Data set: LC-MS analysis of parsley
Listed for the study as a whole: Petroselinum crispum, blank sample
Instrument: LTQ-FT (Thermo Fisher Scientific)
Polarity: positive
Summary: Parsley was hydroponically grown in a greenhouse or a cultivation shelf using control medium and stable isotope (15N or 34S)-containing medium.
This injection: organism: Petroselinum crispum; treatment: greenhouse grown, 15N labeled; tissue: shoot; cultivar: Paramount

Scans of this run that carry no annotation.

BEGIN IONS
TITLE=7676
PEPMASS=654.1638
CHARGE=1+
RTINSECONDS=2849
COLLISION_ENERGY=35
271.0646 82
272.1733 100
273.1283 65
274.0889 39
432.9714 6
434.0873 20
435.0836 23
436.1968 37
491.2675 5
492.1026 10
522.1645 4
636.1649 4
END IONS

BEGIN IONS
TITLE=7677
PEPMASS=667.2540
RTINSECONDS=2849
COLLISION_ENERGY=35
271.0966 59
287.1031 87
517.0107 8
519.1558 15
535.1685 78
581.0592 5
605.3287 5
619.3307 6
631.0896 3
649.1813 100
650.4410 4
END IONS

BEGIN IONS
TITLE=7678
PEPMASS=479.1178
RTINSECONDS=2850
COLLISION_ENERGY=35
317.0861 100
435.2337 4
443.2699 4
461.0842 19
END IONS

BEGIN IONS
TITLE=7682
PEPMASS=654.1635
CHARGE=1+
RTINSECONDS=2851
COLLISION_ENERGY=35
270.9929 56
272.0941 100
273.0917 54
274.1353 36
433.0656 5
434.0302 19
435.0684 26
436.0861 34
492.1623 6
636.3918 5
END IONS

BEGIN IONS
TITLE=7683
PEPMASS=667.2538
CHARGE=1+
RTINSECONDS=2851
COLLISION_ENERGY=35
271.1064 64
287.1456 68
419.3075 3
454.9253 3
500.9553 4
505.4275 3
517.1588 7
519.1419 14
534.9913 62
563.0408 3
581.1609 4
605.2136 4
607.4341 3
631.3323 5
648.5829 17
649.1993 100
650.2996 5
END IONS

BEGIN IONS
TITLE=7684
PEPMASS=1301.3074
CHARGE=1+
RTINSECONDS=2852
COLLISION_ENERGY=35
625.4968 51
1054.2771 34
1067.5438 84
1126.3711 91
1137.2424 42
1180.8940 100
1259.4314 45
END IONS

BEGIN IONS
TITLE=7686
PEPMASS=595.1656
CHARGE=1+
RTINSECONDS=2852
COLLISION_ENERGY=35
301.0619 100
433.1313 5
463.0883 46
551.2735 4
END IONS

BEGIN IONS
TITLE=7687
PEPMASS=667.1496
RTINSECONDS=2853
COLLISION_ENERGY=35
271.0606 29
287.1499 18
309.0567 4
517.0958 4
519.2803 6
535.1635 27
605.0884 3
649.1215 100
END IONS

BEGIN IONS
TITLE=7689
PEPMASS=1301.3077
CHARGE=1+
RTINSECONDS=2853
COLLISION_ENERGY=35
1010.0826 31
1140.5125 100
1285.7004 18
END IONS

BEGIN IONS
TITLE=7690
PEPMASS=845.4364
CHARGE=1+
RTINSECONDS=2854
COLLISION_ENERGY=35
287.0495 7
299.0620 5
323.2068 5
424.0654 4
433.1104 7
435.1923 6
446.8608 6
517.4088 7
519.2375 6
561.3192 13
565.2155 7
579.2631 7
580.9799 5
597.1331 100
597.8143 5
602.8149 7
665.3800 9
683.3848 18
687.2688 7
715.4350 7
741.3672 4
765.2120 6
797.0594 5
805.0273 6
809.1251 12
813.1836 7
817.6278 4
827.0583 39
END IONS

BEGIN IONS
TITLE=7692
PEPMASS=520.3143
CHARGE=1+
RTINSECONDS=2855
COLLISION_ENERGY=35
191.0035 9
234.9264 13
271.1831 4
272.1625 7
278.8881 11
322.9017 6
367.0500 8
442.9005 3
484.5137 17
485.1593 100
END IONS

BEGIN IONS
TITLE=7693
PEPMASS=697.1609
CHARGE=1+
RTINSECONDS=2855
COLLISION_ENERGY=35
302.1901 8
317.0804 100
565.0638 58
END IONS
